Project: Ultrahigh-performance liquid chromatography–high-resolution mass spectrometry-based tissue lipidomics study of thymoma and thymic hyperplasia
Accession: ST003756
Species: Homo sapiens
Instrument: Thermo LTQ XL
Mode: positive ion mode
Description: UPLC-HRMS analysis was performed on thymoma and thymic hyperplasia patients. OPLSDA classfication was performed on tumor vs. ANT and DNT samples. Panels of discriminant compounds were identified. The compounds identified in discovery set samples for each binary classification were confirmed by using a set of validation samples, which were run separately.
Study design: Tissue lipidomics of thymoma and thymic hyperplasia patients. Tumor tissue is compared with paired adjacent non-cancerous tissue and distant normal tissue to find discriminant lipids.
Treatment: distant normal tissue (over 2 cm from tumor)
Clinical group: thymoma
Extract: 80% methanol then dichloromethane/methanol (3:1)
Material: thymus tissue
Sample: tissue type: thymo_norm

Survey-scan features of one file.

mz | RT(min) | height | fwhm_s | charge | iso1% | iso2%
786.090 | 9.48 | 1.1e4 | 10 | - | - | -
787.831 | 9.48 | 1.1e4 | 16 | - | - | -
792.665 | 9.48 | 1.1e4 | 9 | - | - | -
786.992 | 9.48 | 1.0e4 | 12 | - | - | -
786.213 | 9.48 | 1.0e4 | 20 | - | - | -
787.277 | 9.48 | 9.1e3 | 18 | 2 | 128 | -
786.155 | 9.48 | 8.8e3 | 17 | - | - | -
966.133 | 9.48 | 8.2e3 | 10 | - | - | -
787.977 | 9.48 | 8.2e3 | 16 | 2 | 138 | -
780.235 | 9.48 | 8.1e3 | 14 | - | - | -
786.978 | 9.48 | 8.0e3 | 20 | - | - | -
785.975 | 9.48 | 7.3e3 | 11 | - | - | -
196.653 | 9.50 | 4.3e4 | 20 | 2 | 21 | -
786.355 | 9.50 | 2.5e4 | 12 | 3 | 200 | -
787.705 | 9.50 | 2.4e4 | 15 | - | - | -
788.657 | 9.50 | 1.5e4 | 16 | - | - | -
787.841 | 9.50 | 1.4e4 | 10 | - | - | -
785.604 | 9.50 | 1.3e4 | 17 | 2 | 73 | -
787.016 | 9.50 | 1.1e4 | 9 | 3 | 83 | -
786.198 | 9.50 | 1.1e4 | 18 | - | - | -
786.181 | 9.50 | 1.1e4 | 16 | - | - | -
786.080 | 9.50 | 9.2e3 | 13 | - | - | -
785.963 | 9.50 | 8.6e3 | 5 | - | - | -
793.047 | 9.50 | 8.3e3 | 15 | - | - | -
786.097 | 9.50 | 8.1e3 | 5 | - | - | -
790.177 | 9.50 | 8.0e3 | 13 | - | - | -
786.145 | 9.50 | 7.8e3 | 17 | - | - | -
692.520 | 9.51 | 3.8e4 | 14 | 1 | 43 | -
786.389 | 9.51 | 3.1e4 | 8 | 3 | 172 | -
174.802 | 9.51 | 2.6e4 | 7 | - | - | -
174.691 | 9.51 | 2.5e4 | 5 | - | - | -
196.778 | 9.51 | 2.4e4 | 15 | - | - | -
903.570 | 9.51 | 2.4e4 | 13 | 1 | 28 | -
787.743 | 9.51 | 1.9e4 | 14 | - | - | -
786.346 | 9.51 | 1.8e4 | 16 | 2 | 117 | -
786.320 | 9.51 | 1.7e4 | 14 | 2 | 100 | -
786.863 | 9.51 | 1.6e4 | 16 | 2 | 65 | -
786.285 | 9.51 | 1.5e4 | 20 | 1 | 67 | 46
788.850 | 9.51 | 1.3e4 | 12 | - | - | -
787.894 | 9.51 | 1.2e4 | 9 | 2 | 58 | -
821.578 | 9.51 | 1.2e4 | 15 | 2 | 98 | -
788.724 | 9.51 | 1.2e4 | 14 | 1 | 63 | -
789.494 | 9.51 | 1.2e4 | 11 | - | - | -
789.249 | 9.51 | 1.1e4 | 9 | - | - | -
1190.885 | 9.51 | 1.1e4 | 7 | - | - | -
789.261 | 9.51 | 9.1e3 | 6 | - | - | -
789.279 | 9.51 | 8.0e3 | 8 | - | - | -
786.000 | 9.51 | 7.8e3 | 9 | 3 | 179 | -
787.410 | 9.51 | 7.7e3 | 21 | - | - | -
789.312 | 9.51 | 7.7e3 | 10 | 2 | 81 | -
788.583 | 9.53 | 4.3e4 | 16 | - | - | -
786.884 | 9.53 | 1.4e4 | 16 | 2 | 101 | -
787.175 | 9.53 | 1.1e4 | 5 | 3 | 221 | -
786.038 | 9.53 | 1.0e4 | 5 | 1 | 67 | 73
787.194 | 9.53 | 9.9e3 | 8 | 1 | 79 | 85
786.205 | 9.53 | 9.8e3 | 9 | - | - | -
788.696 | 9.53 | 9.8e3 | 15 | 2 | 86 | -
825.556 | 9.53 | 9.4e3 | 13 | - | - | -
788.005 | 9.53 | 8.5e3 | 11 | 3 | 106 | -
787.936 | 9.53 | 7.9e3 | 7 | 2 | 102 | -
786.652 | 9.54 | 1.0e5 | 14 | 1 | 44 | 26
786.668 | 9.54 | 9.7e4 | 11 | - | - | -
786.545 | 9.54 | 9.4e4 | 16 | 1 | 45 | -
273.493 | 9.54 | 1.8e4 | 16 | - | - | -
786.330 | 9.54 | 1.5e4 | 16 | 2 | 110 | -
787.758 | 9.54 | 1.5e4 | 17 | - | - | -
786.263 | 9.54 | 1.3e4 | 10 | - | - | -
786.222 | 9.54 | 1.1e4 | 19 | - | - | -
787.430 | 9.54 | 1.0e4 | 20 | 3 | 151 | -
786.172 | 9.54 | 9.2e3 | 18 | - | - | -
786.873 | 9.54 | 9.1e3 | 24 | 2 | 92 | -
787.108 | 9.54 | 8.5e3 | 15 | 3 | 177 | -
786.027 | 9.54 | 8.2e3 | 16 | 3 | 222 | -
787.558 | 9.56 | 6.8e4 | 14 | - | - | -
786.410 | 9.56 | 2.6e4 | 16 | 2 | 63 | -
787.717 | 9.56 | 2.5e4 | 14 | 1 | 45 | 30
786.818 | 9.56 | 2.0e4 | 15 | 1 | 51 | -
196.903 | 9.56 | 1.9e4 | 20 | - | - | -
786.304 | 9.56 | 1.8e4 | 17 | 2 | 121 | -
198.681 | 9.56 | 1.5e4 | 21 | - | - | -
787.162 | 9.56 | 9.4e3 | 6 | - | - | -
788.774 | 9.56 | 8.8e3 | 11 | - | - | -
786.162 | 9.56 | 8.7e3 | 16 | - | - | -
786.487 | 9.57 | 3.8e4 | 10 | - | - | -
786.471 | 9.57 | 3.6e4 | 14 | 1 | 43 | -
786.371 | 9.57 | 2.0e4 | 19 | 3 | 200 | -
198.684 | 9.57 | 1.6e4 | 15 | - | - | -
842.577 | 9.57 | 1.6e4 | 23 | - | - | -
786.293 | 9.57 | 1.5e4 | 10 | - | - | -
789.170 | 9.57 | 1.5e4 | 15 | - | - | -
786.271 | 9.57 | 1.4e4 | 17 | - | - | -
786.248 | 9.57 | 1.3e4 | 16 | - | - | -
794.726 | 9.57 | 1.3e4 | 6 | - | - | -
874.571 | 9.57 | 1.2e4 | 15 | - | - | -
786.189 | 9.57 | 1.0e4 | 9 | - | - | -
618.326 | 9.57 | 9.0e3 | 10 | - | - | -
791.610 | 9.57 | 8.9e3 | 16 | - | - | -
787.006 | 9.57 | 8.8e3 | 15 | - | - | -
787.950 | 9.57 | 7.7e3 | 13 | - | - | -
788.910 | 9.57 | 7.3e3 | 10 | - | - | -
786.532 | 9.59 | 8.9e4 | 14 | - | - | -
788.744 | 9.59 | 7.8e3 | 5 | - | - | -
786.503 | 9.60 | 5.0e4 | 17 | 1 | 45 | 25
786.458 | 9.60 | 3.1e4 | 15 | - | - | -
787.694 | 9.60 | 2.2e4 | 15 | - | - | -
786.851 | 9.60 | 1.9e4 | 16 | - | - | -
788.961 | 9.60 | 9.1e3 | 10 | - | - | -
618.322 | 9.60 | 7.6e3 | 20 | - | - | -
764.599 | 9.60 | 7.1e3 | 18 | - | - | -
196.790 | 9.62 | 2.4e4 | 16 | - | - | -
786.780 | 9.62 | 1.9e4 | 9 | - | - | -
787.907 | 9.62 | 7.9e3 | 20 | - | - | -
786.321 | 9.63 | 8.9e3 | 7 | - | - | -
718.516 | 9.65 | 1.7e4 | 15 | - | - | -
786.421 | 9.65 | 1.6e4 | 8 | - | - | -
787.505 | 9.65 | 1.4e4 | 8 | - | - | -
719.564 | 9.65 | 9.5e3 | 9 | - | - | -
787.749 | 9.65 | 8.7e3 | 7 | - | - | -
577.496 | 9.66 | 1.6e4 | 7 | - | - | -
794.583 | 9.66 | 1.6e4 | 14 | - | - | -
783.634 | 9.66 | 8.1e3 | 15 | - | - | -
627.516 | 9.68 | 9.0e3 | 20 | 1 | 41 | -
768.686 | 9.68 | 8.2e3 | 11 | - | - | -
627.503 | 9.69 | 1.0e4 | 13 | - | - | -
658.539 | 9.71 | 4.4e4 | 12 | 1 | 40 | -
769.535 | 9.71 | 2.1e4 | 10 | 1 | 27 | -
577.478 | 9.71 | 1.1e4 | 9 | - | - | -
578.490 | 9.71 | 1.1e4 | 5 | - | - | -
750.600 | 9.73 | 6.7e4 | 13 | 1 | 43 | 12
196.788 | 9.73 | 2.1e4 | 8 | - | - | -
680.478 | 9.73 | 1.8e4 | 52 | - | - | -
718.508 | 9.73 | 1.6e4 | 16 | 1 | 43 | -
718.563 | 9.73 | 1.6e4 | 19 | 1 | 35 | -
884.519 | 9.73 | 1.4e4 | 15 | 1 | 50 | -
192.141 | 9.73 | 1.1e4 | 14 | - | - | -
791.534 | 9.73 | 1.0e4 | 12 | - | - | -
585.591 | 9.73 | 8.0e3 | 12 | - | - | -
824.613 | 9.73 | 7.8e3 | 21 | - | - | -
728.602 | 9.74 | 2.1e4 | 13 | 1 | 43 | -
768.641 | 9.74 | 1.1e4 | 7 | - | - | -
740.519 | 9.74 | 1.0e4 | 13 | - | - | -
685.558 | 9.74 | 7.3e3 | 12 | - | - | -
820.618 | 9.76 | 4.7e4 | 11 | 1 | 47 | -
768.530 | 9.76 | 3.7e4 | 14 | 1 | 60 | 15
786.557 | 9.76 | 2.0e4 | 8 | - | - | -
660.555 | 9.76 | 1.8e4 | 11 | 1 | 40 | -
273.493 | 9.76 | 1.6e4 | 10 | - | - | -
745.620 | 9.76 | 1.5e4 | 13 | 1 | 52 | -
586.526 | 9.76 | 8.3e3 | 34 | - | - | -
198.688 | 9.76 | 8.0e3 | 9 | - | - | -
578.483 | 9.76 | 7.8e3 | 6 | - | - | -
578.500 | 9.76 | 7.7e3 | 7 | - | - | -
769.619 | 9.76 | 7.7e3 | 13 | - | - | -
540.533 | 9.77 | 5.0e4 | 12 | 1 | 28 | 7
790.531 | 9.77 | 2.1e4 | 12 | - | - | -
768.510 | 9.77 | 1.6e4 | 5 | - | - | -
592.566 | 9.77 | 1.0e4 | 24 | - | - | -
752.557 | 9.77 | 8.3e3 | 20 | - | - | -
972.493 | 9.77 | 7.8e3 | 11 | 1 | 54 | -
196.792 | 9.79 | 1.7e4 | 9 | - | - | -
628.515 | 9.79 | 8.9e3 | 6 | 1 | 50 | -
603.503 | 9.79 | 8.5e3 | 9 | - | - | -
644.595 | 9.79 | 7.4e3 | 15 | 1 | 65 | -
684.554 | 9.80 | 1.7e4 | 14 | - | - | -
577.486 | 9.80 | 1.4e4 | 20 | - | - | -
768.627 | 9.80 | 1.1e4 | 15 | - | - | -
603.514 | 9.80 | 1.0e4 | 9 | - | - | -
856.525 | 9.80 | 8.0e3 | 16 | - | - | -
789.545 | 9.82 | 1.1e4 | 41 | - | - | -
796.618 | 9.84 | 1.0e5 | 14 | 1 | 46 | 11
686.569 | 9.84 | 1.6e4 | 12 | - | - | -
758.605 | 9.84 | 1.5e4 | 16 | - | - | -
712.585 | 9.84 | 1.1e4 | 13 | - | - | -
784.582 | 9.85 | 2.6e4 | 13 | - | - | -
778.621 | 9.85 | 1.6e4 | 13 | 1 | 25 | -
196.794 | 9.85 | 1.3e4 | 6 | - | - | -
823.637 | 9.85 | 1.3e4 | 15 | - | - | -
709.513 | 9.85 | 9.5e3 | 18 | - | - | -
882.604 | 9.87 | 6.1e4 | 16 | 1 | 44 | -
735.627 | 9.88 | 3.7e4 | 15 | - | - | -
822.634 | 9.92 | 2.4e4 | 17 | - | - | -
786.577 | 9.92 | 1.9e4 | 10 | - | - | -
826.628 | 9.92 | 1.2e4 | 14 | 1 | 46 | -
785.585 | 9.92 | 9.9e3 | 15 | - | - | -
884.609 | 9.92 | 7.8e3 | 17 | - | - | -
116.106 | 9.93 | 1.1e4 | 12 | - | - | -
177.033 | 9.95 | 9.4e4 | 75 | - | - | -
772.583 | 9.95 | 2.6e4 | 14 | 1 | 52 | -
708.510 | 9.95 | 2.0e4 | 24 | - | - | -
103.122 | 9.95 | 1.8e4 | 13 | - | - | -
221.060 | 9.95 | 7.8e3 | 20 | - | - | -
324.216 | 9.98 | 1.0e4 | 18 | - | - | -
118.086 | 10.00 | 1.0e5 | 4 | 1 | 4 | -
718.571 | 10.02 | 1.6e4 | 18 | 1 | 38 | -
437.344 | 10.05 | 8.8e3 | 19 | - | - | -
770.551 | 10.07 | 8.8e3 | 6 | - | - | -
771.571 | 10.13 | 3.7e4 | 17 | 1 | 16 | -
196.794 | 10.13 | 1.1e4 | 6 | - | - | -
835.664 | 10.13 | 9.0e3 | 11 | 1 | 66 | -
603.504 | 10.15 | 1.3e4 | 14 | - | - | -
616.575 | 10.15 | 1.1e4 | 14 | - | - | -
818.577 | 10.15 | 8.6e3 | 35 | - | - | -
273.493 | 10.15 | 8.3e3 | 8 | - | - | -
552.533 | 10.17 | 1.1e4 | 12 | 1 | 35 | -
813.539 | 10.17 | 9.7e3 | 43 | - | - | -
744.510 | 10.17 | 9.5e3 | 6 | - | - | -
744.494 | 10.17 | 7.8e3 | 5 | 1 | 65 | -
813.644 | 10.18 | 2.2e4 | 16 | - | - | -
540.533 | 10.18 | 1.1e4 | 17 | - | - | -
790.591 | 10.20 | 2.1e4 | 29 | 1 | 45 | -
813.579 | 10.20 | 1.6e4 | 13 | 1 | 29 | -
834.595 | 10.20 | 1.3e4 | 14 | - | - | -
712.232 | 10.20 | 1.1e4 | 15 | 1 | 60 | 41
790.485 | 10.20 | 9.6e3 | 11 | - | - | -
687.199 | 10.21 | 5.0e4 | 15 | 1 | 32 | -
196.789 | 10.21 | 1.4e4 | 21 | - | - | -
603.514 | 10.21 | 1.3e4 | 8 | 1 | 43 | 75
203.156 | 10.21 | 9.6e3 | 15 | - | - | -
605.529 | 10.21 | 8.9e3 | 17 | - | - | -
790.501 | 10.21 | 7.9e3 | 18 | 1 | 42 | -
838.629 | 10.23 | 9.9e4 | 20 | 1 | 46 | -
785.651 | 10.23 | 2.6e4 | 14 | 1 | 50 | -
812.702 | 10.23 | 1.0e4 | 12 | 1 | 51 | -
812.522 | 10.23 | 9.4e3 | 13 | - | - | -
791.587 | 10.23 | 8.6e3 | 30 | - | - | -
790.626 | 10.23 | 7.9e3 | 21 | 1 | 65 | -
860.519 | 10.25 | 1.4e4 | 21 | 1 | 60 | 21
744.529 | 10.26 | 2.9e4 | 15 | 1 | 46 | -
766.534 | 10.26 | 1.9e4 | 17 | 1 | 53 | -
661.632 | 10.26 | 9.0e3 | 22 | - | - | -
759.635 | 10.26 | 8.1e3 | 11 | - | - | -
840.634 | 10.28 | 1.2e4 | 21 | - | - | -
814.558 | 10.28 | 8.1e3 | 17 | - | - | -
877.546 | 10.29 | 2.1e4 | 26 | - | - | -
812.534 | 10.29 | 1.4e4 | 20 | - | - | -
196.787 | 10.29 | 1.4e4 | 7 | - | - | -
603.496 | 10.29 | 1.1e4 | 12 | - | - | -
794.587 | 10.29 | 9.9e3 | 17 | - | - | -
744.509 | 10.29 | 7.3e3 | 7 | - | - | -
816.572 | 10.34 | 8.2e4 | 49 | 1 | 40 | -
797.650 | 10.34 | 5.8e4 | 15 | 1 | 45 | 10
790.601 | 10.34 | 1.3e4 | 28 | - | - | -
878.549 | 10.34 | 9.8e3 | 26 | - | - | -
273.493 | 10.34 | 9.7e3 | 20 | - | - | -
198.679 | 10.34 | 8.7e3 | 23 | - | - | -
790.613 | 10.34 | 8.5e3 | 23 | - | - | -
790.535 | 10.36 | 2.7e4 | 16 | 1 | 29 | -
790.523 | 10.36 | 1.5e4 | 24 | 1 | 52 | -
811.666 | 10.36 | 7.1e3 | 15 | - | - | -
824.612 | 10.39 | 2.5e4 | 14 | 1 | 51 | 16
835.613 | 10.39 | 1.9e4 | 35 | - | - | -
604.500 | 10.39 | 7.8e3 | 22 | - | - | -
720.554 | 10.41 | 9.3e3 | 18 | - | - | -
177.033 | 10.42 | 8.7e4 | 10 | - | - | -
802.630 | 10.42 | 3.1e4 | 14 | 1 | 46 | -
714.601 | 10.44 | 1.1e4 | 13 | - | - | -
864.644 | 10.46 | 9.6e3 | 23 | 1 | 64 | -
196.789 | 10.46 | 9.5e3 | 31 | - | - | -
771.635 | 10.47 | 3.7e4 | 16 | - | - | -
720.560 | 10.47 | 1.1e4 | 17 | 1 | 41 | -
790.524 | 10.47 | 1.1e4 | 14 | - | - | -
830.679 | 10.47 | 9.2e3 | 33 | - | - | -
720.628 | 10.51 | 8.1e3 | 6 | - | - | -
747.577 | 10.51 | 7.7e3 | 16 | - | - | -
746.636 | 10.52 | 2.7e4 | 17 | 1 | 47 | -
746.579 | 10.52 | 2.7e4 | 13 | 1 | 49 | -
720.617 | 10.52 | 1.7e4 | 16 | 1 | 43 | -
791.534 | 10.52 | 7.4e3 | 7 | - | - | -
829.675 | 10.54 | 1.9e4 | 28 | - | - | -
768.585 | 10.54 | 8.2e3 | 17 | 1 | 52 | -
586.538 | 10.56 | 1.3e4 | 13 | - | - | -
778.572 | 10.57 | 1.9e4 | 16 | 1 | 58 | -
662.570 | 10.59 | 2.6e4 | 16 | 1 | 60 | 10
842.587 | 10.59 | 8.9e3 | 31 | - | - | -
605.527 | 10.59 | 7.5e3 | 7 | - | - | -
749.612 | 10.61 | 3.1e4 | 21 | - | - | -
823.636 | 10.61 | 1.7e4 | 19 | - | - | -
634.539 | 10.62 | 3.0e4 | 17 | 1 | 37 | -
746.645 | 10.62 | 1.3e4 | 8 | 1 | 44 | -
754.572 | 10.64 | 4.9e4 | 13 | 1 | 38 | -
822.634 | 10.66 | 3.5e4 | 17 | - | - | -
688.585 | 10.69 | 4.1e4 | 13 | 1 | 42 | 10
734.569 | 10.71 | 9.9e4 | 16 | 1 | 37 | 9
660.554 | 10.71 | 4.9e4 | 15 | 1 | 36 | -
480.307 | 10.71 | 2.5e4 | 17 | 1 | 26 | -
502.291 | 10.71 | 2.2e4 | 15 | 1 | 34 | -
810.597 | 10.71 | 1.3e4 | 22 | - | - | -
780.588 | 10.72 | 8.8e3 | 17 | - | - | -
544.455 | 10.74 | 8.8e3 | 60 | - | - | -
584.523 | 10.76 | 1.0e5 | 13 | 1 | 26 | -
177.033 | 10.78 | 9.7e4 | 19 | - | - | -
714.601 | 10.78 | 9.6e3 | 19 | 1 | 59 | -
144.101 | 10.81 | 1.1e4 | 85 | - | - | -
174.160 | 10.83 | 6.7e4 | 35 | - | - | -
524.538 | 10.83 | 1.1e4 | 12 | - | - | -
686.569 | 10.83 | 1.1e4 | 13 | - | - | -
848.649 | 10.90 | 2.0e4 | 18 | 1 | 60 | 21
196.785 | 10.91 | 8.6e3 | 12 | - | - | -
430.407 | 10.93 | 1.4e4 | 79 | - | - | -
752.557 | 10.97 | 3.1e4 | 16 | 1 | 41 | 8
436.341 | 10.98 | 5.5e4 | 69 | - | - | -
530.345 | 11.00 | 1.6e4 | 58 | - | - | -
196.792 | 11.00 | 7.2e3 | 4 | - | - | -
429.404 | 11.02 | 7.0e4 | 78 | - | - | -
125.107 | 11.02 | 1.9e4 | 67 | - | - | -
174.160 | 11.04 | 8.4e4 | 51 | - | - | -
798.634 | 11.04 | 3.0e4 | 21 | 1 | 46 | -
702.541 | 11.04 | 1.7e4 | 35 | 1 | 43 | -
139.122 | 11.04 | 8.7e3 | 43 | - | - | -
595.612 | 11.05 | 2.2e4 | 15 | - | - | -
168.123 | 11.05 | 9.0e3 | 36 | - | - | -
117.138 | 11.07 | 3.9e4 | 83 | - | - | -
115.122 | 11.07 | 3.4e4 | 62 | - | - | -
578.560 | 11.07 | 8.0e3 | 20 | - | - | -
250.956 | 11.09 | 3.0e4 | 69 | - | - | -
130.158 | 11.09 | 2.3e4 | 75 | - | - | -
623.617 | 11.11 | 1.1e4 | 17 | 1 | 37 | -
196.788 | 11.11 | 7.2e3 | 5 | - | - | -
177.033 | 11.12 | 1.0e5 | 19 | - | - | -
732.552 | 11.12 | 3.2e4 | 16 | 1 | 38 | -
103.122 | 11.12 | 2.6e4 | 68 | - | - | -
324.216 | 11.12 | 1.7e4 | 57 | - | - | -
622.611 | 11.12 | 1.2e4 | 16 | - | - | -
141.113 | 11.12 | 9.8e3 | 67 | - | - | -
668.581 | 11.12 | 8.7e3 | 26 | 1 | 45 | -
221.060 | 11.14 | 1.1e4 | 65 | - | - | -
113.107 | 11.16 | 3.6e4 | 86 | - | - | -
358.367 | 11.16 | 2.2e4 | 83 | - | - | -
437.344 | 11.16 | 1.2e4 | 60 | - | - | -
782.566 | 11.19 | 1.1e4 | 17 | 1 | 44 | -
664.603 | 11.21 | 7.4e3 | 5 | - | - | -
167.012 | 11.23 | 9.3e3 | 47 | - | - | -
615.494 | 11.25 | 3.6e4 | 16 | 1 | 31 | 6
100.111 | 11.25 | 2.1e4 | 55 | - | - | -
724.606 | 11.25 | 8.0e3 | 16 | 1 | 57 | -
610.518 | 11.25 | 7.7e3 | 14 | 1 | 34 | -
610.556 | 11.25 | 7.5e3 | 16 | 1 | 42 | -
460.267 | 11.27 | 7.6e3 | 48 | - | - | -
145.169 | 11.28 | 7.2e4 | 84 | - | - | -
478.291 | 11.28 | 2.6e4 | 16 | 1 | 22 | -
330.336 | 11.28 | 2.5e4 | 73 | - | - | -
631.468 | 11.28 | 1.3e4 | 16 | 1 | 43 | -
196.782 | 11.28 | 7.5e3 | 5 | - | - | -
116.106 | 11.32 | 1.0e4 | 50 | - | - | -
274.274 | 11.33 | 3.1e4 | 80 | 1 | 15 | -
516.424 | 11.33 | 9.1e3 | 74 | - | - | -
663.475 | 11.33 | 7.1e3 | 17 | - | - | -
111.091 | 11.35 | 2.6e4 | 67 | - | - | -
688.606 | 11.35 | 7.1e3 | 19 | 1 | 43 | -
657.483 | 11.39 | 1.1e4 | 16 | 1 | 45 | -
704.557 | 11.42 | 2.8e4 | 21 | 1 | 37 | 9
641.509 | 11.42 | 2.6e4 | 16 | 1 | 38 | 10
104.106 | 11.42 | 1.9e4 | 55 | - | - | -
825.652 | 11.42 | 7.1e3 | 15 | - | - | -
302.305 | 11.46 | 1.3e4 | 71 | - | - | -
780.587 | 11.49 | 1.3e4 | 18 | 1 | 49 | -
824.649 | 11.49 | 1.2e4 | 18 | - | - | -
504.511 | 11.49 | 1.1e4 | 17 | - | - | -
503.492 | 11.51 | 3.2e4 | 13 | 1 | 25 | -
132.101 | 11.53 | 1.0e5 | 26 | - | - | -
118.086 | 11.53 | 1.0e5 | 8 | - | - | -
754.574 | 11.53 | 4.5e4 | 15 | 1 | 33 | 10
638.558 | 11.54 | 2.3e4 | 11 | - | - | -
730.573 | 11.54 | 7.4e3 | 18 | 1 | 41 | -
529.507 | 11.56 | 2.8e4 | 14 | 1 | 31 | -
728.557 | 11.56 | 1.9e4 | 37 | - | - | -
729.560 | 11.61 | 8.7e3 | 18 | - | - | -
611.606 | 11.63 | 1.8e4 | 13 | - | - | -
784.581 | 11.63 | 1.1e4 | 17 | 1 | 42 | -
762.517 | 11.63 | 7.5e3 | 12 | - | - | -
566.549 | 11.64 | 7.2e4 | 14 | - | - | -
759.675 | 11.66 | 1.6e4 | 5 | 1 | 24 | -
788.537 | 11.66 | 9.3e3 | 6 | - | - | -
118.086 | 11.68 | 9.5e4 | 14 | - | - | -
829.597 | 11.68 | 1.6e4 | 14 | 1 | 43 | -
781.618 | 11.68 | 1.2e4 | 14 | 1 | 48 | -
567.552 | 11.69 | 2.1e4 | 16 | - | - | -
612.610 | 11.69 | 7.5e3 | 10 | - | - | -
763.628 | 11.71 | 1.4e4 | 13 | - | - | -
196.787 | 11.71 | 1.3e4 | 5 | - | - | -
811.593 | 11.71 | 8.4e3 | 8 | - | - | -
762.634 | 11.73 | 4.4e4 | 11 | 1 | 33 | -
788.580 | 11.73 | 3.5e4 | 8 | - | - | -
759.613 | 11.73 | 2.6e4 | 13 | 1 | 42 | -
759.666 | 11.73 | 2.4e4 | 18 | 1 | 46 | -
763.575 | 11.73 | 1.2e4 | 12 | - | - | -
789.596 | 11.74 | 3.1e4 | 8 | - | - | -
811.643 | 11.74 | 1.6e4 | 6 | - | - | -
760.666 | 11.74 | 1.2e4 | 19 | - | - | -
760.595 | 11.74 | 8.0e3 | 15 | - | - | -
864.643 | 11.76 | 1.7e4 | 19 | 1 | 67 | -
196.786 | 11.76 | 1.4e4 | 11 | - | - | -
273.493 | 11.76 | 1.0e4 | 11 | - | - | -
662.569 | 11.76 | 8.4e3 | 14 | - | - | -
198.672 | 11.76 | 8.2e3 | 10 | - | - | -
804.571 | 11.77 | 8.7e3 | 34 | - | - | -
198.676 | 11.79 | 1.1e4 | 15 | - | - | -
788.395 | 11.79 | 8.1e3 | 23 | 2 | 79 | -
788.940 | 11.79 | 7.9e3 | 8 | - | - | -
198.675 | 11.81 | 8.9e3 | 23 | - | - | -
